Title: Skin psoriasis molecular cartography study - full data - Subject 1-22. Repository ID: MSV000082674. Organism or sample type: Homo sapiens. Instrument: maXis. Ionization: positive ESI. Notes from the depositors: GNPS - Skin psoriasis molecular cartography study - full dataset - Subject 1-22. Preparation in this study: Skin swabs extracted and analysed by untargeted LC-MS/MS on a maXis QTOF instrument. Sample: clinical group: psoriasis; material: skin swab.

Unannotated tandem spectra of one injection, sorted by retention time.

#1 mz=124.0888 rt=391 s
+++ above 33% of base peak	124.0865
++ 8-33%	123.0842

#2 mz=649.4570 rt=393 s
+++ above 33% of base peak	649.4536
+ below 8%	349.2628 99.1157 328.0682 181.0790 87.0468 361.2145 205.1321 598.4063 265.1942

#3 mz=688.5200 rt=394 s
+++ above 33% of base peak	688.5136 304.2021
++ 8-33%	90.0620 89.0578 271.2711 387.2049 189.1309 263.0768 215.1444 177.1345

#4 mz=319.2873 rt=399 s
+++ above 33% of base peak	133.0890 151.0944 140.9944
++ 8-33%	213.2240 319.2887 134.0863 303.0902
+ below 8%	85.1079

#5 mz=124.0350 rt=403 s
+++ above 33% of base peak	83.0644 81.0761 124.0381

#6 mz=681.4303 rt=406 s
+++ above 33% of base peak	681.4381
++ 8-33%	371.2224
+ below 8%	678.4113 679.4632 309.1695 339.2817 679.4133 221.1900 678.4890 234.9159

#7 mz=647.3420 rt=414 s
+++ above 33% of base peak	647.3445
++ 8-33%	527.3909
+ below 8%	239.0832 283.2631 217.1955 645.4680 167.9460 239.1746 203.1679 277.1588

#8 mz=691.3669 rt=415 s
+++ above 33% of base peak	691.3663
++ 8-33%	571.4195 572.4186
+ below 8%	128.1107 299.1458 416.2158 303.1894 184.0560 283.1025 591.4481

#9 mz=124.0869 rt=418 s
+++ above 33% of base peak	124.0884 124.0369
+ below 8%	123.0946

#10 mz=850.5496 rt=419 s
+++ above 33% of base peak	850.5557 173.0790 808.0014
++ 8-33%	247.2022 809.0208 273.2242 847.5275 291.2296 129.0536 215.1215

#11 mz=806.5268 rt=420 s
+++ above 33% of base peak	173.0794 806.5266
++ 8-33%	99.0453 291.2291 165.0871 174.0784 248.2057
+ below 8%	247.2068 209.1197 211.1359

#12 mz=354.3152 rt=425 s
+++ above 33% of base peak	331.2997 354.3204
++ 8-33%	313.2876 349.3066 141.1052
+ below 8%	332.3121 189.1600 241.9418 293.2601 295.2668

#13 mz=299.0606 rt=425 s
+++ above 33% of base peak	299.0591
++ 8-33%	283.0468 283.0227 101.0667 95.0778 279.9652 203.1706 267.9904 250.9879 225.0403

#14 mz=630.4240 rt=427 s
+++ above 33% of base peak	173.0798 630.4203
+ below 8%	165.0831 209.1208 153.0915 147.0914 351.2436 291.2307 86.1033 247.1943

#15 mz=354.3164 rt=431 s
+++ above 33% of base peak	331.3051 354.3168
++ 8-33%	332.3065 313.2890 113.0761 299.1206 97.0489 329.2879 128.0988 135.1142

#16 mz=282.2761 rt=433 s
+++ above 33% of base peak	282.2780
++ 8-33%	107.0721 97.0664 240.1227 184.1775 237.2195 248.9822 247.2317 111.1186 123.1156

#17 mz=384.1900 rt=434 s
+++ above 33% of base peak	384.1911
++ 8-33%	272.0601 191.1051 239.2334 109.0583 285.1129 347.2633 355.1783 382.1755 191.1747

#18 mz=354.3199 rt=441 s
+++ above 33% of base peak	331.2996 354.3169
++ 8-33%	332.3061 313.2932 349.3247 129.0726 117.0709
+ below 8%	113.0280 127.0798 111.0581

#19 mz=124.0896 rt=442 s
+++ above 33% of base peak	124.0866
++ 8-33%	124.0353
+ below 8%	123.0880 123.0601

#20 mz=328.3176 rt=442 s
+++ above 33% of base peak	328.3204
++ 8-33%	311.2884 137.0650 190.9702 286.0557 309.2680 109.0923 175.1122 310.1286 294.1332

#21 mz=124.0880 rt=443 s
+++ above 33% of base peak	124.0867
++ 8-33%	124.0363
+ below 8%	123.0884 123.0584

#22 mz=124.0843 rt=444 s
+++ above 33% of base peak	124.0868
+ below 8%	84.0498 105.9539 79.9145

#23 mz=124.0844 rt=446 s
+++ above 33% of base peak	124.0854
++ 8-33%	124.0369
+ below 8%	123.0890 123.1117

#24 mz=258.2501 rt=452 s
+++ above 33% of base peak	258.2505
++ 8-33%	239.2370 187.1687 129.0961 89.0619 87.0479 85.1056 197.1268 126.1015 187.1204

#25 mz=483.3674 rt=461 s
+++ above 33% of base peak	483.3718 481.3681
+ below 8%	481.3164 325.2833 200.1304 231.1551 323.2206 291.1827 95.0468 182.8050

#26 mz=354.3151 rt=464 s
+++ above 33% of base peak	354.3188 331.3011
++ 8-33%	313.2936 332.3011 99.0619 314.2932 349.3105
+ below 8%	101.0434 350.3227 147.0789

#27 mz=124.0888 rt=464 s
+++ above 33% of base peak	124.0871
+ below 8%	116.9751 115.9629

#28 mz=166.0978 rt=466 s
+++ above 33% of base peak	166.0975
++ 8-33%	124.0836

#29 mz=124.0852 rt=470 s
+++ above 33% of base peak	124.0868
++ 8-33%	124.0356

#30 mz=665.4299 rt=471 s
+++ above 33% of base peak	665.4279
++ 8-33%	663.4631 662.5225 213.1147 409.1738 477.3422 505.3431 465.3783 277.2093 503.3299

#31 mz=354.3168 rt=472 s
+++ above 33% of base peak	331.3009 354.3184
++ 8-33%	313.2883 332.3061 117.0718
+ below 8%	314.2965 111.1168 97.0472 349.3156 121.0685

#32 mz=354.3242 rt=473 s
+++ above 33% of base peak	331.3028
++ 8-33%	313.2961 332.3095 314.2931 113.0792 83.0892 131.0878 312.3340
+ below 8%	99.0634 171.0971

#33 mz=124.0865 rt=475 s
+++ above 33% of base peak	124.0865
++ 8-33%	124.0366

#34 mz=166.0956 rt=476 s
+++ above 33% of base peak	166.0966
++ 8-33%	124.0884
+ below 8%	125.0679 125.0888 149.0727

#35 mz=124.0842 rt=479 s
+++ above 33% of base peak	124.0860
++ 8-33%	124.0377
+ below 8%	123.0955 124.3009

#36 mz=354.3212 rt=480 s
+++ above 33% of base peak	331.3026
++ 8-33%	313.2874 332.3041 349.3081 131.0871
+ below 8%	147.0841 77.0062 314.2928 333.3024 127.1486

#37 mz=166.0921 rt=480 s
+++ above 33% of base peak	124.0877
++ 8-33%	120.0800 126.0858 148.0877

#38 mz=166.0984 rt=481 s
+++ above 33% of base peak	166.0969 124.0841
++ 8-33%	85.0417 125.0904
+ below 8%	123.0899

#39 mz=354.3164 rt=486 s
+++ above 33% of base peak	354.3190 331.3029
++ 8-33%	332.3042 313.2917
+ below 8%	131.0879 349.3121 333.2997 147.0816 95.0138 107.0546

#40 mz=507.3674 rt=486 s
+++ above 33% of base peak	507.3678
+ below 8%	251.1302 191.1047 195.0978 115.0977 271.1595 143.0981 137.1301 505.3682 505.4275

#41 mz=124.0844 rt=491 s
+++ above 33% of base peak	124.0867
+ below 8%	83.0624

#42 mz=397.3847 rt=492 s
+++ above 33% of base peak	397.3789
++ 8-33%	257.2296 109.0999 203.1671 247.2582 380.3036 140.1229 161.1331 189.1639 395.3054

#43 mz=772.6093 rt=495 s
+++ above 33% of base peak	772.6113
++ 8-33%	413.2668 117.0889 89.0610 177.1118 185.1465 203.1237 191.1830 385.1704 415.2300

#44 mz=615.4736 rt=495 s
+++ above 33% of base peak	359.2378 597.4760 455.3771 409.3419 613.4127 217.1402 313.2720 295.1485 360.2420 285.2125

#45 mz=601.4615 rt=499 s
+++ above 33% of base peak	601.4658
+ below 8%	173.1537 293.2218 193.1157 562.7571 102.1005 398.3428 327.1996 411.3604 345.2153

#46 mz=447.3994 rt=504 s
+++ above 33% of base peak	177.1120 133.0851 168.0459
++ 8-33%	163.1114 225.2229 405.2998 238.9640 269.1356 89.0580 429.3904

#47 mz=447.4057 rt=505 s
+++ above 33% of base peak	196.1273 195.1203 206.9701 385.3580 445.3320 100.0744 187.1492 177.1079 297.3021 185.1051

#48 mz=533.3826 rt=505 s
+++ above 33% of base peak	533.3792
++ 8-33%	531.3826
+ below 8%	489.8148 101.0598 531.4391 249.1344 179.1029 166.1313 235.1428 193.1222

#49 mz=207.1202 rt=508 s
+++ above 33% of base peak	207.1224 165.1112
++ 8-33%	124.0849 165.0841 150.0646 166.1005

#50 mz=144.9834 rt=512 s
+++ above 33% of base peak	144.9805 121.9662
++ 8-33%	104.0455 127.0951 103.9587
+ below 8%	131.9552

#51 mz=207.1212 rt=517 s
+++ above 33% of base peak	207.1239 165.1125
++ 8-33%	166.0967 124.0859 150.0637
+ below 8%	167.0845 125.0693 166.1327 106.0626 190.1098

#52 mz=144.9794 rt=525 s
+++ above 33% of base peak	144.9809 121.9680
++ 8-33%	104.0473 85.0426 85.0325
+ below 8%	100.1120

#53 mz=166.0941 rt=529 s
+++ above 33% of base peak	124.0864
++ 8-33%	126.0706 107.0609 148.0848 125.1084 107.0490 125.0831 131.0466

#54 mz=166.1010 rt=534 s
+++ above 33% of base peak	124.0874
++ 8-33%	107.0594 148.0852 122.0738
+ below 8%	125.0881

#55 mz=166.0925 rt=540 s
+++ above 33% of base peak	166.0965
++ 8-33%	124.0867
+ below 8%	125.0704 151.0234 149.0923

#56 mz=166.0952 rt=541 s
+++ above 33% of base peak	166.0965
++ 8-33%	124.0873
+ below 8%	125.0757 125.0877 108.9977

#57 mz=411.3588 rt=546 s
+++ above 33% of base peak	411.3604
++ 8-33%	135.1159 213.1583 350.2257
+ below 8%	355.2060 199.0949 371.1458 306.1658 409.3206 215.1640

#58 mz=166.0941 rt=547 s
+++ above 33% of base peak	166.0971
++ 8-33%	124.0888
+ below 8%	125.0882 120.0799 151.0124 148.0938 115.9144

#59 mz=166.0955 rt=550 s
+++ above 33% of base peak	166.0973
++ 8-33%	124.0878
+ below 8%	125.0899 125.0723 148.0848 151.0121 120.0824 137.1007 108.0586 109.0777

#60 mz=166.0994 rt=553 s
+++ above 33% of base peak	166.0958
++ 8-33%	124.0838
+ below 8%	125.0857 107.0614 125.0702 83.0592 80.9495

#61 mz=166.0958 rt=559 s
+++ above 33% of base peak	166.0959
++ 8-33%	124.0852
+ below 8%	125.0766 150.0644 149.0695

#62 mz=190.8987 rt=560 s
+++ above 33% of base peak	173.0383 163.1014 173.0718 151.1132

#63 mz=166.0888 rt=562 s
+++ above 33% of base peak	124.0860
++ 8-33%	121.0812 125.0806

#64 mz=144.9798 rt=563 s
+++ above 33% of base peak	121.9656 144.9830 85.0380
++ 8-33%	131.9632 104.0459
+ below 8%	103.9558 143.0767 124.0562

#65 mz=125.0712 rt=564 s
+++ above 33% of base peak	124.0867
++ 8-33%	125.0866
+ below 8%	124.0360

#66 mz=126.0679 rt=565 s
+++ above 33% of base peak	125.0810 126.0674
+ below 8%	126.1027

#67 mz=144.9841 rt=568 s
+++ above 33% of base peak	144.9805 121.9660
++ 8-33%	104.0451 103.9584
+ below 8%	85.0401 84.0433 122.9652 131.9528

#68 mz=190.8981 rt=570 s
+++ above 33% of base peak	87.9767 104.0076 107.0801 173.0315 108.9039 148.0034 148.9378 147.0130 148.1053 190.9008

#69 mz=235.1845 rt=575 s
+++ above 33% of base peak	86.0974 148.0100 190.0186 169.0491
++ 8-33%	175.1069 151.0082 202.0757

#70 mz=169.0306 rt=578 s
+++ above 33% of base peak	169.0340 152.0020 151.0097
++ 8-33%	92.0516 140.1411

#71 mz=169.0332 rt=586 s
+++ above 33% of base peak	123.0798 150.1027 82.9453 128.0884 152.0102 109.0761 151.0069

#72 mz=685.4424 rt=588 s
+++ above 33% of base peak	685.4361
+ below 8%	683.4270 233.0301 177.0927 169.0399 320.0960 378.8123 109.0996 428.8615 240.0558

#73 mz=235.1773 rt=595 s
+++ above 33% of base peak	235.1782
++ 8-33%	168.0358 190.0184
+ below 8%	169.0352 104.0088 105.0049 86.1001 191.0141 148.0066 175.1242

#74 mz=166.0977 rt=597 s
+++ above 33% of base peak	166.0955
+ below 8%	124.0866 84.0427 148.0851 80.9479 125.0813 116.0871

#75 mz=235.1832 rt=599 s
+++ above 33% of base peak	235.1807
++ 8-33%	86.0946
+ below 8%	191.0123 190.0235 105.0052 104.0116 151.0132 193.1323 168.0310 147.0138
